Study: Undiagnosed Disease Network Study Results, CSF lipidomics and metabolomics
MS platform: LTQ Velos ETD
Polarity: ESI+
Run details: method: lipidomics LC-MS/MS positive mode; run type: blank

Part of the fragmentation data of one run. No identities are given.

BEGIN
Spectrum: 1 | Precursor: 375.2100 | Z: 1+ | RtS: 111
peak_mz;Abundance (%)
123.156;14
207.068;14
255.181;15
287.119;28
301.099;12
303.182;16
315.133;40
317.168;25
319.159;32
331.099;18
339.088;21
340.238;34
357.209;100
358.172;77
END

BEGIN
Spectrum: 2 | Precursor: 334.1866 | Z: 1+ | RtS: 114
peak_mz;Abundance (%)
97.045;40
99.065;21
101.027;33
109.024;20
113.075;24
115.061;27
123.028;15
149.137;15
167.027;22
169.089;20
171.097;27
299.004;21
316.176;22
317.093;100
END

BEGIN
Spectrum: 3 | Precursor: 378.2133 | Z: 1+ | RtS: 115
peak_mz;Abundance (%)
97.122;18
99.086;24
113.135;21
115.124;27
123.148;17
157.202;14
248.257;14
315.015;16
318.328;21
320.260;21
335.151;14
343.251;23
360.214;100
361.275;100
END

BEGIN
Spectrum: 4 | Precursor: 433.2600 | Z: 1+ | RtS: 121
peak_mz;Abundance (%)
127.169;14
275.102;13
289.175;14
293.236;14
307.188;11
320.945;42
323.007;35
373.120;34
375.180;15
389.142;28
397.359;13
398.295;17
415.159;100
416.214;99
END

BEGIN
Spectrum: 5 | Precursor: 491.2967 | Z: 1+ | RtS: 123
peak_mz;Abundance (%)
211.051;12
361.240;16
363.042;15
371.205;21
393.161;17
403.039;29
417.297;13
431.240;50
433.218;23
435.093;10
447.339;25
456.317;14
473.181;100
474.314;39
END

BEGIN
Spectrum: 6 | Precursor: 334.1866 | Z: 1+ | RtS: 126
peak_mz;Abundance (%)
97.114;40
101.107;41
109.114;29
111.095;17
113.047;38
115.023;28
123.124;17
149.088;28
167.141;21
169.088;27
171.129;42
299.080;20
317.238;100
334.182;32
END

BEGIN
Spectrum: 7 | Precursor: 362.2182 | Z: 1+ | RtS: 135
peak_mz;Abundance (%)
97.103;13
99.048;10
111.095;6
113.048;9
115.153;7
123.096;6
157.068;10
285.186;6
299.195;8
302.227;6
317.288;7
327.170;18
344.153;24
345.158;100
END

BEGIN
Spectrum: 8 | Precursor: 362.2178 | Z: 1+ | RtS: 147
peak_mz;Abundance (%)
97.069;7
99.077;16
101.100;5
111.104;6
113.030;17
115.101;7
123.124;8
157.090;14
215.106;5
232.083;7
302.171;7
327.121;17
344.189;34
345.173;100
END

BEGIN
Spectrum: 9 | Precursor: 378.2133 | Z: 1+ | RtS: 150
peak_mz;Abundance (%)
97.065;59
99.044;100
101.060;34
113.060;56
119.131;38
128.954;62
169.810;40
215.027;44
216.776;37
233.180;36
244.780;36
262.816;42
360.117;42
END

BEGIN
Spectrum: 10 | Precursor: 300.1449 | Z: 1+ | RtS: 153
peak_mz;Abundance (%)
180.888;5
239.212;20
242.138;5
254.206;8
255.186;5
264.183;7
268.095;6
282.246;39
283.145;100
END

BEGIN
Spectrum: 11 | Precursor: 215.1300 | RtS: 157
peak_mz;Abundance (%)
97.116;3
113.149;2
123.091;2
141.109;3
155.122;4
159.136;4
169.173;3
173.215;3
179.221;5
183.195;4
187.211;3
197.050;18
198.098;2
215.133;100
END

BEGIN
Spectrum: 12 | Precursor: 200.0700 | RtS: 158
peak_mz;Abundance (%)
98.124;4
140.119;22
154.131;6
158.126;100
168.130;5
182.144;26
183.133;8
END

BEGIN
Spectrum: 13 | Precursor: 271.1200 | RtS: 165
peak_mz;Abundance (%)
123.085;8
137.098;12
155.060;7
171.066;11
186.999;7
189.070;15
197.011;29
211.181;7
225.252;11
235.255;7
239.165;15
243.231;6
253.213;34
271.118;100
END

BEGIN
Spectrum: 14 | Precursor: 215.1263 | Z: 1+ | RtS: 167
peak_mz;Abundance (%)
119.098;8
121.158;6
123.151;26
127.111;6
141.185;20
142.892;5
155.089;40
157.096;10
169.150;23
171.224;8
173.136;32
179.216;15
183.136;22
197.061;100
END

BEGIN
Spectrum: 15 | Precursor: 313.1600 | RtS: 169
peak_mz;Abundance (%)
123.054;16
181.120;74
183.142;33
195.082;41
225.215;25
231.151;16
239.181;19
253.223;29
255.133;35
267.233;40
271.214;16
277.203;18
281.241;16
295.274;100
END

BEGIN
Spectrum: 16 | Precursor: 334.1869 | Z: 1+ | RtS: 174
peak_mz;Abundance (%)
99.053;20
101.002;31
113.076;34
115.115;41
123.062;19
141.126;19
149.120;21
157.115;19
167.048;24
169.049;37
171.040;41
299.203;19
316.224;30
317.153;100
END

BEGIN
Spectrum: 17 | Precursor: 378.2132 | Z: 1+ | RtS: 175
peak_mz;Abundance (%)
99.109;20
111.122;8
123.151;7
141.121;14
248.157;11
318.280;9
320.147;11
333.281;7
334.235;7
336.899;9
343.281;21
360.256;57
361.249;40
378.209;100
END

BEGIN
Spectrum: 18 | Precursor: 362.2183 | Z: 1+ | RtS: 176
peak_mz;Abundance (%)
97.120;7
99.046;20
101.137;6
113.110;11
123.028;6
157.154;12
232.237;7
285.066;7
302.102;12
303.203;10
316.237;6
327.237;25
344.200;40
345.138;100
END

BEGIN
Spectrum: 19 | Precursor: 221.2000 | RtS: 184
peak_mz;Abundance (%)
99.134;15
123.123;21
133.174;30
135.006;32
137.100;15
147.192;22
149.131;28
161.182;92
163.189;100
177.212;33
179.148;48
189.045;12
193.229;95
204.191;35
END

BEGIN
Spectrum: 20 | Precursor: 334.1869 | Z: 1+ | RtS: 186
peak_mz;Abundance (%)
97.090;38
99.110;17
101.100;33
111.098;15
113.147;23
115.109;24
123.064;17
149.181;23
157.145;14
169.125;24
171.076;32
299.133;24
316.176;34
317.195;100
END

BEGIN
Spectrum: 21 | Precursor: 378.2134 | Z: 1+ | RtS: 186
peak_mz;Abundance (%)
96.877;27
97.065;59
99.044;100
105.060;28
109.858;26
123.081;58
133.940;37
141.091;39
189.207;31
203.762;28
327.079;27
327.697;28
360.181;55
360.978;31
END

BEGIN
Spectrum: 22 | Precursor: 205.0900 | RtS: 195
peak_mz;Abundance (%)
121.101;5
135.080;5
145.101;7
147.003;5
149.096;6
159.117;18
161.132;5
163.076;8
163.112;21
177.091;10
177.128;11
187.077;6
187.112;14
205.087;100
END

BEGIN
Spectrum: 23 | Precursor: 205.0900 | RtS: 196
peak_mz;Abundance (%)
95.109;18
135.174;30
143.093;24
145.069;23
149.089;85
163.069;61
169.992;9
172.969;5
177.219;100
END

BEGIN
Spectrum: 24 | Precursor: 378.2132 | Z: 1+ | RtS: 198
peak_mz;Abundance (%)
97.065;100
99.044;77
101.060;45
113.060;54
115.075;62
123.080;52
141.090;49
216.241;35
259.073;37
275.925;34
END

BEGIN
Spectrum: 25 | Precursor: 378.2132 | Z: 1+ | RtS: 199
peak_mz;Abundance (%)
97.112;30
99.077;45
101.054;30
111.101;20
113.143;31
115.100;18
123.038;27
141.061;30
157.124;21
318.126;26
334.241;15
343.204;48
360.253;100
361.208;67
END

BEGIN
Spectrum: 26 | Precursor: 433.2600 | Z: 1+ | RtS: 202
peak_mz;Abundance (%)
141.156;19
211.202;19
275.116;12
289.191;13
303.125;12
321.009;37
323.037;24
345.127;24
373.222;40
375.303;20
389.221;23
398.171;14
415.206;100
416.251;90
END

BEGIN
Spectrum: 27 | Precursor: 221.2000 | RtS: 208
peak_mz;Abundance (%)
109.108;6
111.098;6
125.089;5
149.095;7
161.178;21
163.057;13
165.206;6
175.213;17
177.195;9
179.063;13
180.175;4
193.210;13
203.180;100
204.124;4
END

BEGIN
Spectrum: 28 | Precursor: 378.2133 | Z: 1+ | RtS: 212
peak_mz;Abundance (%)
97.118;16
99.128;19
111.149;7
115.141;12
141.143;10
157.091;9
248.215;8
318.148;10
320.217;11
334.348;8
343.259;8
360.236;48
361.210;42
378.215;100
END

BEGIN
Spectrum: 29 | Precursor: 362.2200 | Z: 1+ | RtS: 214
peak_mz;Abundance (%)
97.125;7
99.053;13
111.123;8
113.131;8
115.114;5
123.112;7
157.165;6
181.228;5
232.189;6
302.180;11
305.161;6
327.243;14
344.198;21
345.171;100
END

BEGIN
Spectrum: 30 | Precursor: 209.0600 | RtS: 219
peak_mz;Abundance (%)
109.137;4
135.157;6
139.174;4
149.131;23
152.195;16
153.140;6
163.098;19
167.159;32
173.192;5
177.134;6
181.113;9
182.214;6
191.162;100
END

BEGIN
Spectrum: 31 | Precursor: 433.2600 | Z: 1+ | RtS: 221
peak_mz;Abundance (%)
137.102;8
271.274;9
320.970;38
322.977;28
329.186;8
345.143;9
359.112;16
373.180;26
375.088;14
387.406;10
389.236;19
397.298;11
415.205;100
416.325;54
END

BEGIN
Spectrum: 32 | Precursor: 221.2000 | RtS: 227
peak_mz;Abundance (%)
109.065;9
133.022;6
147.167;4
151.131;5
161.168;18
163.148;17
165.194;8
175.186;26
177.223;10
179.219;19
203.136;100
204.204;8
END

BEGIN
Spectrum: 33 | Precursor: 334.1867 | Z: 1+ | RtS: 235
peak_mz;Abundance (%)
99.040;21
101.016;45
109.073;21
111.096;16
113.044;34
115.064;35
123.066;19
157.186;18
167.010;35
169.020;29
171.220;44
299.149;18
316.166;37
317.133;100
END

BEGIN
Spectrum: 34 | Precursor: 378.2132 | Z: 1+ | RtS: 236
peak_mz;Abundance (%)
95.026;40
97.064;100
99.044;88
119.919;45
123.080;83
141.092;57
142.097;63
145.870;55
177.054;40
216.915;40
239.864;50
258.214;41
291.235;43
307.080;40
END

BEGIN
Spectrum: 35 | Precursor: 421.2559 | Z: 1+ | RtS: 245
peak_mz;Abundance (%)
267.173;10
291.252;7
321.246;7
333.220;13
343.309;6
359.286;7
361.110;33
361.987;6
363.268;15
375.379;11
377.196;8
385.293;9
403.256;100
404.265;23
END

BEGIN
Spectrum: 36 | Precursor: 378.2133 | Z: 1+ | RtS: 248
peak_mz;Abundance (%)
95.033;31
97.065;75
99.044;100
101.059;46
111.080;48
113.059;32
115.075;56
122.061;31
123.081;73
126.976;32
141.090;42
238.992;32
277.220;30
360.189;30
END

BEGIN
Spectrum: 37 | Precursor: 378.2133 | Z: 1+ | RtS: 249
peak_mz;Abundance (%)
99.094;32
101.049;17
111.067;14
113.072;35
123.043;14
141.089;12
142.177;11
157.098;17
248.146;16
318.068;13
337.263;17
343.242;30
360.256;100
361.156;78
END

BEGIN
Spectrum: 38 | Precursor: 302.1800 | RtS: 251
peak_mz;Abundance (%)
158.067;100
285.220;4
302.180;70
END

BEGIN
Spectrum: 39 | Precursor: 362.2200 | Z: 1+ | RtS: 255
peak_mz;Abundance (%)
97.073;8
98.995;10
113.056;10
115.104;6
123.124;6
141.147;5
157.123;9
181.226;6
191.243;32
285.194;6
298.955;5
317.212;8
327.310;19
345.195;100
END

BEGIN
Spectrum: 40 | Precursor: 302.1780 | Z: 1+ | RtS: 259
peak_mz;Abundance (%)
158.055;100
285.145;15
END

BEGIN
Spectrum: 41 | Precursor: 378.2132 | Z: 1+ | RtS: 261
peak_mz;Abundance (%)
97.065;89
99.044;93
113.060;51
115.075;100
124.923;43
129.840;43
140.841;46
141.091;78
190.120;46
215.871;45
265.986;44
269.008;41
282.000;51
360.113;49
END

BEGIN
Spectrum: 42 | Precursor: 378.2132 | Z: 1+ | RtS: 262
peak_mz;Abundance (%)
97.079;38
99.074;36
101.084;29
111.143;24
113.040;32
115.104;26
157.058;22
248.203;14
318.210;16
319.173;18
320.278;16
343.205;33
360.193;100
361.152;55
END

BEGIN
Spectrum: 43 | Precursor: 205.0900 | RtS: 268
peak_mz;Abundance (%)
69.036;6
99.064;6
109.125;14
113.041;8
137.142;6
145.026;30
147.166;24
159.136;15
161.186;24
163.183;36
164.063;8
172.990;5
177.207;56
187.238;100
END

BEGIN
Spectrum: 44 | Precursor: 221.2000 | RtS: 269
peak_mz;Abundance (%)
125.113;11
135.050;4
147.111;8
149.114;7
161.162;31
163.113;29
165.151;13
175.192;20
177.199;11
193.225;17
203.186;100
204.189;5
END

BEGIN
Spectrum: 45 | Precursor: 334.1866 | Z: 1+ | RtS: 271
peak_mz;Abundance (%)
97.068;42
101.028;46
109.091;16
111.132;17
113.096;32
115.090;29
123.157;20
149.106;27
167.077;27
169.016;30
171.077;39
299.157;25
316.217;44
317.171;100
END

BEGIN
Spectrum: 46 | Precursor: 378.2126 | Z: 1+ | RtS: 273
peak_mz;Abundance (%)
97.075;29
98.967;21
110.911;14
113.019;37
115.075;15
141.147;19
157.145;14
248.231;24
318.309;17
334.233;13
342.701;15
343.370;14
360.212;100
361.206;61
END

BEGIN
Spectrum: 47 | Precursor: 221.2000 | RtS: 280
peak_mz;Abundance (%)
137.140;4
161.106;17
163.072;15
175.133;26
177.176;9
179.181;20
193.234;10
203.133;100
204.075;10
END

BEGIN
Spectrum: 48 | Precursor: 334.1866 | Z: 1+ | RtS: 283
peak_mz;Abundance (%)
99.050;21
101.119;31
109.098;18
111.150;19
113.003;33
115.069;31
123.079;17
131.137;17
149.028;21
169.062;31
171.132;52
299.156;21
316.159;31
317.122;100
END

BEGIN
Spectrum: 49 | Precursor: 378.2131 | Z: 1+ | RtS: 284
peak_mz;Abundance (%)
95.083;32
96.921;32
97.065;82
99.044;100
101.060;42
113.061;48
115.076;64
123.080;55
141.092;56
148.963;36
283.295;39
316.820;30
360.210;42
364.395;35
END

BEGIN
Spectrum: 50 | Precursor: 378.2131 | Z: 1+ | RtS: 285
peak_mz;Abundance (%)
97.110;31
99.016;41
111.041;20
115.073;43
123.119;21
137.135;13
157.152;22
248.189;29
293.086;17
318.368;21
337.201;18
343.238;19
360.242;99
361.226;100
END

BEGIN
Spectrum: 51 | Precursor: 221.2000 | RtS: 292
peak_mz;Abundance (%)
123.088;10
149.159;7
159.154;5
161.151;20
161.995;5
163.115;20
165.159;11
175.201;22
179.212;15
193.190;14
203.145;100
END

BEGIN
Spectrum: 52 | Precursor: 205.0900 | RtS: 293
peak_mz;Abundance (%)
119.020;10
133.083;6
135.151;24
145.121;25
147.117;31
149.035;81
152.073;7
159.117;31
163.113;84
167.047;6
176.199;8
177.172;57
187.150;100
202.969;6
END

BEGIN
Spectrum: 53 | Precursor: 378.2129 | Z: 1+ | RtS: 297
peak_mz;Abundance (%)
95.109;26
99.086;36
110.994;33
113.133;28
115.047;49
123.131;29
141.143;23
157.155;35
248.280;28
318.196;23
320.230;14
343.184;32
360.160;88
361.042;100
END

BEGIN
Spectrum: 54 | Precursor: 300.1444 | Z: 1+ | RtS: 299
peak_mz;Abundance (%)
181.169;1
212.267;1
223.175;1
239.953;1
241.172;2
258.186;1
265.152;1
282.302;5
283.161;19
300.144;100
END

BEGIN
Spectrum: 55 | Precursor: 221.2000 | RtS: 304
peak_mz;Abundance (%)
109.130;6
111.135;6
113.062;4
121.126;5
125.101;5
147.105;4
161.206;24
163.207;23
165.125;6
175.160;26
179.116;15
193.104;14
203.153;100
204.168;15
END

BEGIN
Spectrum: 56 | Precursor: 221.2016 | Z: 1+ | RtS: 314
peak_mz;Abundance (%)
113.146;6
121.155;7
133.096;5
137.154;4
161.192;10
163.099;29
165.188;14
175.210;22
179.203;13
193.196;13
203.117;100
204.175;11
END

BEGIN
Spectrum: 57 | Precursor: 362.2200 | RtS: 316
peak_mz;Abundance (%)
97.057;10
99.065;18
100.991;20
113.051;6
123.165;12
141.111;6
157.085;13
181.148;7
285.261;6
302.237;9
326.205;7
327.190;18
344.196;33
345.179;100
END

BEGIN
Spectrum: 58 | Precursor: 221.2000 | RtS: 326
peak_mz;Abundance (%)
111.142;8
147.132;5
161.167;15
163.143;20
165.153;10
175.158;23
177.134;7
179.101;26
180.096;7
193.154;14
203.232;100
204.075;6
END

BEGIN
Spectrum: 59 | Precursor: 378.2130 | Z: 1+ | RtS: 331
peak_mz;Abundance (%)
97.105;18
99.130;18
101.110;9
111.079;10
137.128;8
141.157;11
142.094;9
157.066;14
231.034;9
318.194;11
343.229;17
360.246;51
361.184;39
378.218;100
END

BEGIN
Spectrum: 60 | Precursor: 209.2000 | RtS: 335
peak_mz;Abundance (%)
113.132;6
121.058;6
135.153;9
149.061;28
151.174;16
153.158;9
167.197;32
191.167;100
END

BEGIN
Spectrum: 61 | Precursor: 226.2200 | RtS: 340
peak_mz;Abundance (%)
100.081;100
141.140;45
166.078;39
167.152;81
169.130;8
184.233;7
190.197;6
194.111;5
208.230;82
209.143;18
END

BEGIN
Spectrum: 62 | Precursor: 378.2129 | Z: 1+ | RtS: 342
peak_mz;Abundance (%)
97.065;100
99.044;91
101.060;69
113.060;62
115.076;97
123.080;90
141.091;69
204.055;39
249.775;46
261.041;40
304.091;37
331.876;43
360.260;46
360.287;38
END

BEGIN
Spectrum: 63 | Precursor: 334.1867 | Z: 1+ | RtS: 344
peak_mz;Abundance (%)
97.069;49
113.146;41
115.133;34
123.093;17
149.041;39
157.198;28
167.147;28
169.070;33
171.063;42
204.146;14
257.239;17
299.205;27
316.301;45
317.179;100
END

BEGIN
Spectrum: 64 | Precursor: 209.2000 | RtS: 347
peak_mz;Abundance (%)
113.099;10
123.132;7
125.122;6
133.141;9
139.124;17
149.130;45
151.171;21
152.162;24
153.146;11
163.173;20
167.105;41
181.129;7
182.173;38
191.142;100
END

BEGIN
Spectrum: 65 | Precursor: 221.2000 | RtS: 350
peak_mz;Abundance (%)
121.109;4
123.165;5
125.124;10
133.066;5
147.168;8
151.196;6
161.116;20
163.143;25
165.123;8
175.131;33
179.211;19
193.096;13
203.166;100
204.187;6
END

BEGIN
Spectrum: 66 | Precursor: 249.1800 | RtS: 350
peak_mz;Abundance (%)
118.078;23
160.125;9
161.096;100
176.120;20
END

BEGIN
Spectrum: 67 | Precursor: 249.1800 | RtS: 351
peak_mz;Abundance (%)
118.067;9
133.087;11
161.111;66
175.140;8
176.079;100
189.209;5
193.131;5
203.200;6
231.145;19
END

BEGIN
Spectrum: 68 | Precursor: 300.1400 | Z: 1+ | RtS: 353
peak_mz;Abundance (%)
199.148;5
200.081;5
237.227;4
240.059;9
241.208;7
264.284;9
265.193;10
282.156;28
283.154;100
END

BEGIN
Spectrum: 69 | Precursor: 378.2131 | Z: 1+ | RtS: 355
peak_mz;Abundance (%)
97.065;63
99.044;100
113.060;37
115.075;48
123.080;69
124.106;30
141.092;48
142.097;34
192.016;34
280.054;41
305.379;33
316.295;34
360.177;36
360.257;45
END

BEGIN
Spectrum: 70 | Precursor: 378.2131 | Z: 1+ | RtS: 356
peak_mz;Abundance (%)
95.107;14
97.096;20
99.115;30
111.105;25
113.096;23
115.110;24
123.166;16
157.174;26
171.207;16
318.292;16
334.205;22
343.264;15
360.255;100
361.303;84
END

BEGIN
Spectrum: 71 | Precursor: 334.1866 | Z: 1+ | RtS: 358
peak_mz;Abundance (%)
97.130;36
99.048;21
101.076;43
109.063;31
113.122;24
115.114;27
149.062;14
155.202;15
167.185;21
169.122;29
171.139;39
299.122;26
316.237;37
317.158;100
END

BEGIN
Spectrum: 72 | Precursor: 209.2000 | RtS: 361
peak_mz;Abundance (%)
113.144;10
135.086;8
139.106;29
149.127;28
151.154;14
153.148;10
163.118;16
167.214;30
173.168;5
181.185;5
182.163;27
191.070;100
192.186;10
END

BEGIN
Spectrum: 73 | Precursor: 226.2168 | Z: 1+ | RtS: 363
peak_mz;Abundance (%)
123.151;4
127.098;2
152.174;1
154.193;1
166.192;15
167.155;21
169.204;3
192.243;1
208.251;20
209.151;7
226.218;100
END

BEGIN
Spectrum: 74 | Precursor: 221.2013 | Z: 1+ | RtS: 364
peak_mz;Abundance (%)
111.128;6
147.190;5
151.137;4
161.133;12
163.174;16
175.139;15
179.156;12
193.243;11
203.223;100
204.233;13
END

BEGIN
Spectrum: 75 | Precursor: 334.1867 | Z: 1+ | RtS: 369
peak_mz;Abundance (%)
99.042;25
101.137;52
109.146;22
111.059;19
113.146;22
115.027;43
123.133;15
149.119;23
157.107;24
167.067;26
171.142;52
299.141;23
316.340;43
317.148;100
END

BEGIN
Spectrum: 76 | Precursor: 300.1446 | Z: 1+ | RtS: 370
peak_mz;Abundance (%)
167.994;1
169.137;1
198.123;1
237.085;2
240.228;2
241.096;1
242.258;1
254.257;1
257.884;1
264.178;2
271.064;1
282.048;8
283.124;13
300.146;100
END

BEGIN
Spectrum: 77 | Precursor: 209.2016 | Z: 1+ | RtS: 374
peak_mz;Abundance (%)
100.069;9
113.097;8
139.162;22
149.167;34
151.003;15
152.151;22
167.090;32
181.134;8
182.209;29
191.145;100
END

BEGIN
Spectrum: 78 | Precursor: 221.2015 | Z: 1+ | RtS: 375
peak_mz;Abundance (%)
109.141;4
123.040;9
125.117;4
133.172;7
151.155;7
161.128;11
163.180;15
165.154;9
175.218;22
193.193;13
203.173;100
204.142;11
END

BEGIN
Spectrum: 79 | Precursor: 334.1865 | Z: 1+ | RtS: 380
peak_mz;Abundance (%)
97.101;33
99.134;21
101.083;43
111.136;14
113.098;30
115.100;29
123.149;18
149.072;18
157.153;19
169.126;32
171.134;41
299.203;25
316.268;33
317.245;100
END

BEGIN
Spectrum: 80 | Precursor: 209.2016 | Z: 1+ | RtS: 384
peak_mz;Abundance (%)
121.163;4
124.121;9
139.135;25
149.147;32
151.172;9
152.145;19
153.177;11
163.072;14
173.193;5
181.163;7
191.118;100
END

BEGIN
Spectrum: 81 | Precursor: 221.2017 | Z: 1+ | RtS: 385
peak_mz;Abundance (%)
111.075;5
137.151;8
151.173;8
161.112;22
163.037;15
165.181;10
175.225;20
177.132;5
193.215;12
203.143;100
204.263;21
END

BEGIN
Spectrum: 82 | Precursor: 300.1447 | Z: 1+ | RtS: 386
peak_mz;Abundance (%)
155.965;4
168.050;6
169.113;5
212.197;5
241.240;7
254.282;8
255.114;8
264.239;6
265.212;8
282.261;46
283.150;100
END

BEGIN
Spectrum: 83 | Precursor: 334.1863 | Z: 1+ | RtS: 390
peak_mz;Abundance (%)
97.055;48
99.067;23
101.087;43
111.153;23
113.062;30
115.081;27
123.106;23
141.145;18
167.058;29
169.113;29
171.072;37
299.147;24
316.239;39
317.158;100
END

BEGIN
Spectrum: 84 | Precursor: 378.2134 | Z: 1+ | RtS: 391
peak_mz;Abundance (%)
97.132;27
99.096;40
113.137;32
115.080;32
141.187;18
157.135;24
246.209;16
248.194;35
318.242;23
332.322;17
342.102;16
343.154;35
360.232;100
361.219;53
END

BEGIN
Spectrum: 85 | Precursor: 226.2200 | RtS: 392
peak_mz;Abundance (%)
100.123;100
123.123;21
141.131;74
150.193;15
151.120;5
152.162;4
155.109;5
166.128;43
169.176;10
180.134;15
184.144;10
190.222;6
208.187;55
209.239;24
END

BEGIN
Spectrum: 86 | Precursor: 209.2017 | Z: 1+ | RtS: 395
peak_mz;Abundance (%)
149.137;36
151.111;13
153.176;12
163.208;13
166.215;5
167.184;32
177.208;4
181.174;4
191.155;100
END

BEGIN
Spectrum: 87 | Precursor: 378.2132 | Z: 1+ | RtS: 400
peak_mz;Abundance (%)
97.065;83
99.044;100
113.060;73
115.075;58
123.081;60
141.091;82
148.099;39
236.897;42
241.745;42
257.068;43
331.054;44
360.181;39
360.293;64
373.926;42
END

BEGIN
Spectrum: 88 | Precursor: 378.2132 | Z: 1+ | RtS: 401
peak_mz;Abundance (%)
97.110;19
99.100;40
101.088;20
110.999;27
115.041;19
123.131;21
141.157;16
248.170;17
318.086;24
318.944;14
320.055;22
343.213;20
360.257;100
361.292;80
END

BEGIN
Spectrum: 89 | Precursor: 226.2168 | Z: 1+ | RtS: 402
peak_mz;Abundance (%)
86.114;77
100.110;80
123.128;13
127.116;6
140.166;12
141.130;50
150.098;16
166.083;36
167.188;100
169.103;10
180.153;8
184.197;14
208.190;52
209.130;23
END

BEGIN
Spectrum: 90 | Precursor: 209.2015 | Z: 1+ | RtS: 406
peak_mz;Abundance (%)
100.132;7
113.155;5
121.138;6
123.156;5
149.117;28
151.071;10
152.126;23
153.118;14
163.152;6
166.207;5
167.087;42
182.236;44
191.104;100
192.213;13
END

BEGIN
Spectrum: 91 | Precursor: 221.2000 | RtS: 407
peak_mz;Abundance (%)
113.143;9
133.086;5
137.162;5
162.079;7
163.172;22
164.126;4
165.151;9
179.144;16
203.117;100
204.144;16
END
